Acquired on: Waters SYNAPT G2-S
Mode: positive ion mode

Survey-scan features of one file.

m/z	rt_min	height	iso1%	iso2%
271.262	0.11	3.3e2	-	-
277.078	0.11	1.4e2	-	-
258.948	0.15	1.1e2	-	-
200.972	0.15	9.4e1	-	-
196.967	0.16	1.0e2	-	-
172.973	0.16	1.0e2	-	-
118.942	0.16	9.6e1	-	-
248.952	0.16	9.3e1	-	-
140.965	0.19	2.4e2	-	-
132.980	0.21	1.5e2	-	-
203.144	0.21	1.3e2	-	-
192.946	0.21	1.2e2	-	-
185.030	0.23	1.2e2	-	-
114.969	0.23	1.1e2	-	-
256.891	0.23	1.0e2	-	-
195.911	0.23	1.0e2	-	-
176.966	0.23	9.9e1	-	-
186.922	0.24	1.2e2	-	-
250.963	0.26	1.8e2	-	-
272.931	0.26	9.6e1	-	-
190.987	0.28	2.5e2	-	-
429.236	0.28	1.8e2	-	-
258.150	0.28	1.5e2	-	-
264.897	0.28	1.1e2	-	-
190.948	0.29	1.3e2	-	-
267.131	0.29	1.0e2	-	-
180.066	0.29	1.0e2	-	-
264.901	0.29	9.6e1	-	-
248.922	0.29	9.2e1	-	-
235.169	0.31	2.2e2	-	-
168.955	0.31	9.6e1	-	-
153.004	0.34	1.6e2	-	-
198.920	0.34	1.0e2	-	-
218.869	0.34	9.6e1	-	-
212.920	0.36	2.1e2	-	-
203.017	0.36	1.3e2	-	-
430.244	0.36	1.1e2	-	-
229.891	0.37	1.5e2	-	-
264.872	0.37	9.6e1	-	-
191.144	0.39	2.2e2	-	-
130.159	0.39	2.0e2	-	-
102.970	0.39	1.2e2	-	-
119.087	0.41	2.3e2	-	-
193.927	0.41	1.8e2	-	-
282.221	0.41	1.8e2	-	-
190.986	0.41	1.6e2	-	-
212.937	0.41	1.5e2	-	-
145.101	0.41	1.4e2	-	-
266.149	0.41	1.1e2	-	-
120.024	0.41	1.1e2	-	-
232.958	0.42	1.1e2	-	-
158.928	0.42	1.1e2	-	-
230.955	0.44	1.4e2	-	-
178.949	0.44	1.4e2	-	-
122.019	0.44	1.1e2	-	-
148.964	0.44	1.0e2	-	-
232.925	0.44	9.1e1	-	-
249.183	0.44	8.9e1	-	-
150.970	0.44	8.8e1	-	-
258.951	0.46	1.4e2	-	-
172.986	0.46	1.4e2	-	-
256.890	0.46	1.4e2	69	-
459.815	0.46	1.3e2	-	-
205.934	0.46	9.4e1	-	-
220.907	0.46	9.3e1	-	-
226.925	0.46	9.3e1	-	-
172.994	0.46	9.0e1	-	-
258.864	0.46	9.0e1	-	-
299.059	0.49	2.0e2	-	-
133.979	0.49	1.6e2	-	-
178.985	0.49	1.3e2	-	-
154.976	0.49	1.2e2	-	-
200.950	0.49	1.2e2	-	-
192.962	0.50	1.8e2	-	-
191.083	0.50	1.6e2	-	-
176.989	0.50	1.4e2	-	-
180.109	0.50	1.3e2	-	-
117.069	0.50	1.0e2	-	-
258.902	0.50	1.0e2	-	-
203.143	0.50	9.4e1	-	-
216.940	0.52	2.2e2	-	-
248.940	0.52	1.5e2	-	-
242.922	0.52	1.0e2	-	-
319.085	0.52	1.0e2	-	-
214.918	0.54	2.5e2	-	-
238.944	0.54	1.4e2	-	-
182.984	0.54	1.2e2	-	-
212.935	0.54	9.8e1	-	-
111.011	0.55	2.5e2	-	-
194.908	0.55	1.7e2	-	-
192.940	0.55	1.6e2	-	-
272.930	0.55	1.3e2	-	-
250.918	0.55	1.2e2	-	-
210.951	0.55	9.2e1	-	-
184.957	0.57	2.6e2	-	-
150.027	0.57	1.2e2	-	-
171.014	0.57	8.9e1	-	-
257.249	0.59	2.4e2	-	-
173.132	0.59	2.0e2	-	-
136.990	0.59	1.8e2	-	-
150.991	0.59	1.5e2	-	-
160.976	0.59	1.4e2	-	-
176.985	0.59	1.4e2	-	-
195.121	0.60	1.5e2	-	-
172.974	0.60	1.5e2	-	-
220.181	0.60	1.4e2	-	-
212.901	0.60	1.0e2	-	-
230.950	0.63	1.2e2	-	-
168.956	0.63	1.1e2	-	-
195.000	0.63	1.0e2	-	-
244.936	0.65	2.6e2	-	-
230.930	0.65	1.7e2	-	-
218.938	0.67	9.7e1	-	-
191.143	0.68	2.9e2	-	-
290.890	0.68	1.5e2	-	-
155.975	0.70	3.3e2	-	-
137.964	0.70	2.6e2	-	-
260.901	0.70	1.7e2	-	-
212.936	0.70	1.7e2	-	-
184.932	0.70	1.6e2	-	-
242.891	0.70	1.4e2	-	-
114.948	0.70	1.4e2	-	-
224.917	0.70	1.2e2	-	-
192.927	0.70	9.7e1	-	-
194.924	0.72	3.1e2	-	-
185.912	0.72	2.9e2	-	-
258.885	0.72	2.7e2	-	-
193.930	0.72	2.6e2	-	-
188.925	0.72	2.2e2	-	-
312.858	0.72	2.1e2	-	-
179.880	0.72	2.0e2	-	-
290.854	0.72	2.0e2	-	-
274.880	0.72	1.9e2	-	-
200.857	0.72	1.8e2	-	-
144.959	0.72	1.7e2	-	-
275.888	0.72	1.6e2	-	-
241.888	0.72	1.6e2	-	-
152.930	0.72	1.5e2	-	-
184.940	0.72	1.4e2	-	-
198.906	0.72	1.2e2	-	-
238.894	0.72	1.2e2	-	-
280.871	0.73	3.2e2	-	-
284.884	0.73	3.2e2	-	-
217.860	0.73	3.2e2	-	-
200.951	0.73	3.0e2	-	-
203.904	0.73	2.8e2	-	-
174.900	0.73	2.8e2	-	-
235.872	0.73	2.8e2	-	-
174.951	0.73	2.7e2	-	-
148.976	0.73	2.7e2	-	-
292.885	0.73	2.7e2	-	-
148.962	0.73	2.7e2	-	-
182.961	0.73	2.6e2	-	-
154.932	0.73	2.5e2	-	-
182.888	0.73	2.5e2	-	-
396.770	0.73	2.5e2	-	-
280.888	0.73	2.5e2	-	-
231.897	0.73	2.4e2	-	-
266.912	0.73	2.3e2	-	-
139.963	0.73	2.3e2	-	-
226.877	0.73	2.3e2	-	-
156.890	0.73	2.3e2	-	-
145.990	0.73	2.2e2	-	-
166.945	0.73	2.2e2	-	-
220.905	0.73	2.1e2	-	-
334.835	0.73	2.0e2	-	-
198.898	0.73	2.0e2	-	-
102.948	0.73	2.0e2	-	-
259.871	0.73	1.9e2	-	-
166.930	0.73	1.9e2	-	-
198.911	0.73	1.8e2	-	-
253.881	0.73	1.8e2	-	-
229.893	0.73	1.8e2	-	-
242.874	0.73	1.8e2	-	-
308.900	0.73	1.7e2	-	-
129.979	0.73	1.7e2	-	-
286.890	0.73	1.6e2	-	-
201.877	0.73	1.6e2	-	-
261.884	0.73	1.6e2	-	-
252.879	0.73	1.5e2	-	-
195.875	0.73	1.5e2	-	-
225.867	0.73	1.5e2	-	-
258.902	0.73	1.4e2	-	-
306.891	0.73	1.4e2	-	-
164.930	0.73	1.4e2	-	-
177.956	0.73	1.3e2	-	-
304.891	0.73	1.3e2	-	-
206.977	0.73	1.3e2	-	-
126.969	0.73	1.2e2	-	-
306.841	0.73	1.2e2	-	-
157.974	0.73	1.1e2	-	-
134.919	0.73	1.1e2	-	-
320.856	0.73	9.9e1	-	-
156.926	0.73	9.8e1	-	-
146.960	0.73	9.4e1	-	-
290.883	0.75	3.2e2	-	-
105.964	0.75	2.8e2	-	-
170.915	0.75	2.6e2	-	-
256.888	0.75	2.4e2	-	-
188.937	0.75	2.3e2	-	-
